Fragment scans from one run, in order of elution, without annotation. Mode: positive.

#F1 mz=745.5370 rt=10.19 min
strong (>30%): 433.3077 616.4427 617.4387 505.3318
medium (5-30%): 434.3127 685.4382 745.5435 492.3174 686.4381 335.2210 615.4364 506.3357 561.3866 491.3102 618.4408 562.3993 519.3574 520.3500 449.3061 207.1020 435.3212 633.4477 547.3845 449.2585 658.4469
weak (<5%): 451.3134 308.1626 313.2155

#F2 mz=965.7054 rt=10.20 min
strong (>30%): 877.6169 789.5275 878.6190 859.6019 790.5294
medium (5-30%): 965.7011 860.6031 725.4980 335.2179 653.4731 947.6856 726.5038 317.2076 565.3887 879.6271 861.6110 948.7050 708.4860 777.5280 709.4898 707.4889 247.1284 737.5038 765.5312 597.3773 685.4507 635.4651 761.5317

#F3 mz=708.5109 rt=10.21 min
strong (>30%): 551.3276 495.2650 607.3900 663.4530 552.3317 608.3940
medium (5-30%): 496.2675 664.4571 439.2024 609.3964 553.3335 665.4633
weak (<5%): 497.2726 440.2078 383.1412

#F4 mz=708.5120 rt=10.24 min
strong (>30%): 551.3279 495.2654 607.3911 663.4520 552.3333 608.3942 496.2682
medium (5-30%): 664.4578 439.2036 609.3979 553.3386 665.4630 497.2745
weak (<5%): 440.2079 383.1426

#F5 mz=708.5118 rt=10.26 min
strong (>30%): 551.3282 495.2664 607.3914 663.4553 608.3949 552.3310
medium (5-30%): 496.2695 664.4567 439.2031 609.3985 553.3344 665.4615 497.2709
weak (<5%): 440.2064 383.1400

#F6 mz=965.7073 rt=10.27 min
strong (>30%): 877.6161 965.7041 765.5287 878.6213 725.4964 748.5228 836.6132 335.2186 613.4103 653.4760 835.6073
medium (5-30%): 859.6030 726.5002 947.6942 747.5166 749.5251 684.4911 766.5289 724.5244 557.3804 573.3785 764.5896 485.3586 600.3980 948.7018 707.4881 739.5083 317.2084

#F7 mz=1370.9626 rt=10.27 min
strong (>30%): 663.4533 708.5125 664.4575 709.5137
medium (5-30%): 607.3900 665.4596 710.5182 608.3964
weak (<5%): 551.3265

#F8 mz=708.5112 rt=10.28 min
strong (>30%): 495.2647 551.3269 607.3903 663.4526 552.3310
medium (5-30%): 608.3933 496.2678 664.4572 439.2021 553.3334 609.3957 440.2070 665.4633
weak (<5%): 497.2699 383.1387

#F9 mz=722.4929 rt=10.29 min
strong (>30%): 685.4347
medium (5-30%): 495.2627 551.3269 607.3872 496.2708 686.4403 663.4540
weak (<5%): 552.3377 608.3942 439.2019 720.6444

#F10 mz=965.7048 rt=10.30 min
strong (>30%): 749.4944 837.5853 877.6165 838.5879 750.4979 819.5739 965.7028 878.6224
medium (5-30%): 725.4968 685.4693 820.5755 335.2178 737.4929 669.4688 613.4066 765.4945 751.5022 525.3524 653.4724 879.6271 697.4658 317.2087 839.5914 726.5018 859.6055 947.6924 667.4545 764.5930

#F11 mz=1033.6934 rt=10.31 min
strong (>30%): 325.2077 229.0806 339.1882 341.2053 837.5809 399.2468
medium (5-30%): 749.4946 269.1132 217.0787 685.4665 838.5939 357.2010 391.2434 230.0835 877.6132 653.4711 257.1116 340.1924 878.6196 543.3657 693.4711 413.2225 725.4912 137.0199 317.2118 373.2371 326.2167 355.1859

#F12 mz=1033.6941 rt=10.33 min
strong (>30%): 339.1877 325.2117 229.0823 341.2019 685.4628 399.2453 837.5920
medium (5-30%): 653.4719 357.2019 838.5856 725.4990 693.4748 326.2108 965.6997 391.2483 543.3646 749.4953 877.6009 557.3467 217.0823 966.7108 654.4774 340.1872 819.5727 400.2543 669.4623 323.1943 269.1142

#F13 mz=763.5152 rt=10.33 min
strong (>30%): 101.0724 184.0704
medium (5-30%): 102.1306 761.6024 97.0764 356.3737 615.4258 621.5151 245.2354 357.3963 351.2659 600.5123 207.1023
weak (<5%): 481.8416 614.4614 395.3747 483.3367 163.1462 205.1119 174.0980 102.0692 761.5208 385.2148 601.5314 703.5372

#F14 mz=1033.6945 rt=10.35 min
strong (>30%): 325.2094 339.1895 229.0818 837.5880
medium (5-30%): 965.6962 725.4984 399.2488 341.2039 340.1938 653.4713 838.5905 693.4692 726.4984 685.4621 357.1977 124.0905 217.0805 686.4760 966.7200 819.5770 373.2291 326.2218 445.2566 269.1105 342.2051 391.2496 137.0211 558.3384

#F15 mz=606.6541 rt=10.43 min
strong (>30%): 606.6588
medium (5-30%): 328.3586 325.2092 267.2657 323.3321 327.2245 296.3334 282.3112 356.3818 324.3574 326.3763 370.3748 590.6566 352.3961
weak (<5%): 324.3336 296.3008 604.6669 268.2676 285.3284 603.6587 299.3142 412.4580 284.3268 603.4131 328.2290 284.2844 368.4140 111.1174

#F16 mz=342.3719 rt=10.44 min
strong (>30%): 254.2843 272.2926 340.3909
medium (5-30%): 282.3199 255.2859 273.2959 342.3743 256.2968 142.1576 241.2632 216.2322 114.1311 212.2310 283.2734 300.3245
weak (<5%): 213.0137 310.3488 213.2414 240.2520 257.3052 170.1886 226.2530 283.3173 274.3050 156.1686 258.3062 184.1991

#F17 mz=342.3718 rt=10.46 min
strong (>30%): 254.2835 272.2930
medium (5-30%): 255.2890 340.3922 282.3127 273.2965 310.3498 342.3759 226.2548 283.3213
weak (<5%): 240.2688 257.3022 311.3480 212.2310 170.1920 142.1624 256.2963 184.2032 254.2464 176.1141 286.3142 114.1231 100.1061 206.0112 156.1782 296.3283 175.1483 199.2091

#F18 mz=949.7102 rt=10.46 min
strong (>30%): 861.6228 949.7112 862.6237
medium (5-30%): 932.6987 931.7000 637.4807 696.4886 335.2154 780.5881 863.6191 809.5897 820.6119 317.2097 653.4736 651.4556 933.7228 821.6099 709.4979 697.4993 485.3647 669.4726 833.6304 319.2270 797.5894 947.7009 860.6058 581.3790 501.3508

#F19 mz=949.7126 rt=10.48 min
strong (>30%): 861.6196 949.7109 862.6252 931.7027 820.6157 696.4908
medium (5-30%): 932.7098 637.4826 335.2177 709.4967 780.5864 809.5956 863.6246 821.6175 837.6274 819.6163 317.2088 653.4724 779.5731 669.4697 697.4995 797.5911 710.5035 810.5945 319.2236 765.5549 565.3839 670.4770

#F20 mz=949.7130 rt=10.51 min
strong (>30%): 949.7113 820.6219 861.6179 931.7079 862.6306 819.6089 821.6208 837.6276
medium (5-30%): 696.4894 709.4900 780.5867 697.4951 932.7027 809.5812 637.4834 653.4732 838.6265 822.6127 947.6815 859.6163 863.6412 557.3817 766.5638 779.5842 933.6937 781.5992 635.4612 765.5631

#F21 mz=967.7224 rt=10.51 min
strong (>30%): 967.7257 879.6365 837.5765 839.6111 880.6477
medium (5-30%): 653.4757 965.7122 878.6095 725.4955 838.5775 709.4640 840.6252 709.4979 877.6209 881.6484 806.6019 838.6257 950.7249 805.5988 333.2058 726.4896 325.2067 336.2242 600.3906 837.6601 947.7016 567.3960 711.4821

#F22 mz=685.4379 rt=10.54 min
strong (>30%): 685.4371 615.4967 616.4986
medium (5-30%): 617.5144
weak (<5%): 335.2540 359.2571 313.2739 337.2735 235.1300 410.4384 616.4075 181.0859 315.2792 505.3648 128.0569 543.5142 618.5975 223.0912 615.6396 325.2158 311.2684 615.3770 279.2313 323.1285 617.4608 682.0599 195.1048 656.6372

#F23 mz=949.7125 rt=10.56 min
strong (>30%): 821.5905 949.7103 822.5961 859.6030 861.6140
medium (5-30%): 862.6216 931.7055 860.6030 947.6901 317.2085 823.5958 637.4812 635.4618 709.5063 820.6168 696.4921 932.7095 780.5850 929.6775 819.6015 319.2246 779.5770 831.6189 669.4654 541.3525 654.4750 930.6869 809.5964

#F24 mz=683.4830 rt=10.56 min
strong (>30%): 615.4958 616.4985
medium (5-30%): 617.5029 615.4124
weak (<5%): 359.2609 179.1312 335.2560 553.3493 313.2733 424.4669 405.3418 516.3762 191.0250 173.1294 165.1596 337.2796 340.3808 441.4882 608.3922 680.7250 592.4814

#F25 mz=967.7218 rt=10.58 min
strong (>30%): 879.6301 967.7280 880.6379 485.3575 725.4956
medium (5-30%): 707.4966 881.6408 861.6205 726.5020 713.4788 753.5248 653.4764 708.4898 821.5806 181.0478 573.3723 837.5904 265.1377 795.5767 335.2144 727.5101 839.5988 611.3918 680.4675 949.7128 624.3885 739.5248 695.4938

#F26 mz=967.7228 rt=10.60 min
strong (>30%): 879.6382 880.6357 967.7183 725.4977
medium (5-30%): 485.3594 707.4854 335.2184 949.7155 726.4973 861.6173 753.5253 708.4916 712.4847 795.5808 181.0476 473.2830 401.2652 573.3704 317.2108 565.3859 796.5705 713.4908 881.6422 560.3708 950.7179 695.4918 587.3959 837.5892

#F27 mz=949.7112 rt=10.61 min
strong (>30%): 821.5929 822.5954 859.6069 949.7199 947.6860 820.5990
medium (5-30%): 635.4659 317.2097 929.6918 823.5963 818.6105 860.6160 709.5084 335.2162 861.6045 819.6174 817.5876 637.4833 708.4926 669.4464 778.5522 763.5328 595.4000 707.4782 696.5230 931.7193 879.7387 625.4045

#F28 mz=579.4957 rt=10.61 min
strong (>30%): 579.4966
medium (5-30%): 300.3263 324.3624 338.3812 301.3316 267.2697 577.6390 326.3716
weak (<5%): 270.3138 240.2405 254.2853 561.6013 296.3237 282.3151 356.3812 295.3036 562.6224 256.2955 114.1248 282.2779 328.3586 576.6498 562.5833 284.3306 577.5982 252.2673 240.2678 121.1036

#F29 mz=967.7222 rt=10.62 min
strong (>30%): 879.6317 967.7223 880.6370 485.3593 725.4946
medium (5-30%): 335.2191 613.4091 560.3679 707.4896 573.3777 489.2827 796.5825 708.4912 795.5803 401.2675 949.7111 600.3961 473.2830 766.6218 726.4995 529.3512 449.2520 543.3331 601.4109 624.4009 712.4921 181.0467 950.7173

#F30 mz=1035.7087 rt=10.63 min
strong (>30%): 325.2095 341.2050 339.1889
medium (5-30%): 326.2137 269.1146 217.0821 655.4870 695.4797 967.7277 879.6333 399.2447 968.7234 137.0189 696.4860 391.2481 393.2598 342.2119 558.3813 694.4626 485.3570 573.3794 145.0286 687.4976 228.1091 697.4839 188.0774 229.0807 335.2162

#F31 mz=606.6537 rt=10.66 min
strong (>30%): 606.6589
medium (5-30%): 328.3587 323.3295 604.6615 267.2716 296.3282 282.3099 352.3881 340.3849
weak (<5%): 284.3374 356.3899 604.6134 329.3655 221.1512 324.3498 437.3244 270.3300 324.3235 176.0637 444.3100 299.3197 285.3262 352.3549 353.3788 202.2137 284.2965 341.3899 491.2552

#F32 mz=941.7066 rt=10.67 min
strong (>30%): 853.6153 854.6149 765.5200 941.7053 835.6033
medium (5-30%): 766.5299 701.4972 335.2167 836.6050 629.4675 541.3852 923.6973 461.3615 855.6381 317.2051 753.5075 837.6091 924.6990 713.4955 767.5321 823.6039 813.5840 811.6327 685.4868 740.5881 684.5001 611.4614 683.4846

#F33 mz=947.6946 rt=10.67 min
strong (>30%): 947.6904 859.6142 821.5831 819.5790 860.6121 929.6847 820.5704 930.6883 317.2117 822.5925
medium (5-30%): 694.4679 861.6179 635.4678 707.4894 695.4880 879.7322 779.5920 818.5783 778.5696 881.7579 880.7661 807.5789 597.3780 857.6405 856.6252 335.2194 855.6159 763.5516

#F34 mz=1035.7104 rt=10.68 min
strong (>30%): 325.2138 341.2017 339.1892 229.0787 879.6282 967.7110
medium (5-30%): 217.0821 399.2423 880.6224 357.1978 326.2144 837.5779 391.2413 544.3614 375.2448 343.2163 413.2288 968.7167 269.1089 685.4658 400.2460 340.1970 653.4662 565.3388 969.7270 968.7800 687.4659 765.4856

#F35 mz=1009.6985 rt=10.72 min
strong (>30%): 339.1877 301.2127
medium (5-30%): 375.2480 341.2060 391.2401 340.1950 357.1988 629.4714 853.6152 269.1105 669.4648 461.3608 342.2128 941.7099 630.4753 741.5167 227.1006 181.0467 685.4750 217.0805 343.1982 685.4564 302.2122 701.4861 373.2328 291.1542 573.3748 660.4883

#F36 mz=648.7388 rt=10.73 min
strong (>30%): 648.7339
medium (5-30%): 646.7319
weak (<5%): 340.3921 191.1012 357.3883 329.1971 367.2105 95.0865 328.3709 356.3893 340.3004 223.0998 354.3652 436.4370 179.0681 292.1784 117.9596 573.5520 265.1020 370.3559

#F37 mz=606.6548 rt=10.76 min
strong (>30%): 606.6523
medium (5-30%): 323.3273 296.3343 267.2652 328.3582 326.3859 352.3939 590.6617 340.3975 604.6448 282.3149 591.6673
weak (<5%): 284.3352 324.3283 356.3857 353.3969 327.2151 286.3121 147.0790 298.3123 338.3701 125.1355 227.9498 352.3648 555.5319 198.2204 412.4627 349.1707

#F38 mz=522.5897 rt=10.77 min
strong (>30%): 522.5958
medium (5-30%): 270.3130 268.2993 354.3669 520.5823
weak (<5%): 267.2727 296.3314 328.3497 506.5671 111.1229 258.1668 356.3935 239.2380 96.0945 284.3341 340.4070 183.0668 313.1615 434.3266 272.2912 352.3828 282.3137 366.4334 520.2712 353.3546 324.3300 460.4874 507.5931

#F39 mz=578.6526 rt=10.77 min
strong (>30%): 578.6495
medium (5-30%): 300.3264 576.6338 270.3144 324.3617
weak (<5%): 296.3341 300.2956 326.3722 268.3016 324.3288 338.3694 254.2889 267.2715 281.2820 294.2205 295.2963 301.3300 132.1389 239.2365 297.3322 356.3873 408.4774 285.3331 337.3027 562.6378 492.5234 125.0179 323.2139

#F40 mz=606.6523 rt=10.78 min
strong (>30%): 606.6528
medium (5-30%): 328.3564 323.3334 267.2697 352.3914 340.3892 296.3233 604.6418 282.3119
weak (<5%): 353.4016 370.3737 268.2658 297.3243 284.3322 356.3801 590.6487 251.1340 357.3926 160.1728 529.3736 233.1067 354.3785 381.1947 298.3293 299.3206 327.2177 221.1168 299.3533

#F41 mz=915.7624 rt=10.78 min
strong (>30%): 785.6221 786.6326 915.7635
medium (5-30%): 787.6252 319.2216 913.7344 638.4883 207.1010 658.5298 637.4916 320.2266 895.7404 659.5148 639.4928 487.3841 462.2875 616.4869 897.7507 461.3560 337.2355 895.6918 377.2625 599.4725 317.2093 685.5010 671.5107 515.3759 531.3753

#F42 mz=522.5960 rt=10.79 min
strong (>30%): 522.5923
medium (5-30%): 270.3145
weak (<5%): 328.3594 300.3280 296.3294 323.3305 267.2700 520.5778 340.3885 520.3926 115.0774 284.3278 239.2443 507.5585 257.2923 336.3572 462.4865 412.4641 268.3048 289.3306 352.3971 350.3412 255.2854 298.3114 310.2879 189.0106

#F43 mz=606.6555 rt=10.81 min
strong (>30%): 606.6539
medium (5-30%): 323.3339 328.3565 267.2705 296.3339 352.3897 590.6509 282.3169
weak (<5%): 356.3783 604.6389 284.3362 310.3452 324.3637 324.3358 353.3885 195.0580 342.3956 454.4945 332.2076 211.1014 285.1654 578.5059 298.1418 604.5331 263.2607 341.4079 123.1188 340.4219

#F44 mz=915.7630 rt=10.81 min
strong (>30%): 785.6269 915.7568
medium (5-30%): 786.6324 913.7490 637.4648 319.2248 787.6291 337.2275 501.3488 897.7475 530.3735 898.7435 659.5111 658.4661 599.5051 461.3600 533.3773 773.6188 529.3893 603.5009 616.4370 462.3627 531.3727 240.0583 811.6170 317.2169 615.4892 475.2876

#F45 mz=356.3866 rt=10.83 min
strong (>30%): 354.4079
medium (5-30%): 310.3405 356.3885 256.2903 268.3032 184.2054 254.2846 294.3131
weak (<5%): 163.0757 128.1379 160.1734 240.2697 272.3017 354.3398 353.2546

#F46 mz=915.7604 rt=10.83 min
strong (>30%): 785.6251 786.6215 915.7590
medium (5-30%): 787.6223 637.4865 319.2215 501.3515 618.4874 784.6181 913.7144 622.4974 240.0571 715.5998 475.3773 475.3059 897.7301 759.6106 365.1509 123.1153 261.2199 501.3843 757.6218 638.4897 364.1474 783.6292 207.0858 673.5377 774.6379

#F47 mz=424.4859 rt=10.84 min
strong (>30%): 424.4841
medium (5-30%): 300.3255 272.2976 301.3271 422.4628 256.3000 254.2780
weak (<5%): 338.3777 255.2943 282.3163 200.2337 284.3409 280.2994 223.0557 172.2050 305.1052 255.2684 188.2039 404.4151 189.0022 356.3795 340.3883

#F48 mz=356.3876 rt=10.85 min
strong (>30%): 354.4102
medium (5-30%): 310.3499 356.3856 311.3453 146.1561
weak (<5%): 202.1815 184.2104 255.2838 354.2921 216.1385 254.2901

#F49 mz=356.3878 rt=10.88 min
strong (>30%): 354.4107
medium (5-30%): 310.3455 300.3235 311.3513 301.3204 268.3058 356.3904 114.1281 282.3152 171.1926 193.0906 282.2963
weak (<5%): 338.1766 339.3760 212.2336 102.0544 353.7121

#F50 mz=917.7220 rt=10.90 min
strong (>30%): 917.7236 785.6239 786.6364
medium (5-30%): 637.4791 319.2236 915.7651 787.6286 621.4837 784.6063 788.6410 639.4946 601.5124 773.6340 757.6069 320.2253
weak (<5%): 337.2298 207.1003 317.2049 745.6036 898.7499 897.7462 239.2474 597.4916 674.5607 599.4877 638.4797 898.7992 622.5112

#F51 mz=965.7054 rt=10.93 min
strong (>30%): 899.7061 711.4799 805.5984 965.7076 900.7145 806.5928 819.6136 839.6030 712.4782
medium (5-30%): 840.6035 931.7037 803.6169 820.6138 821.5956 525.3622 804.6071 527.3705 727.4778 333.1948 725.4960 710.5079 221.1168 877.6075 933.7167 807.5982 621.4792 611.3771 932.7042

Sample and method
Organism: Trachymyrmex septentrionalis fungus garden with fungus
Acquired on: maXis
Study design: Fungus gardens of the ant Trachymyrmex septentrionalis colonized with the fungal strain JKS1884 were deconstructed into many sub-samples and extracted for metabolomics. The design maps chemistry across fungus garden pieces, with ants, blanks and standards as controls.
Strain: JKS1884
Extract: dichloromethane-methanol 2:1
Material: fungus garden
Method: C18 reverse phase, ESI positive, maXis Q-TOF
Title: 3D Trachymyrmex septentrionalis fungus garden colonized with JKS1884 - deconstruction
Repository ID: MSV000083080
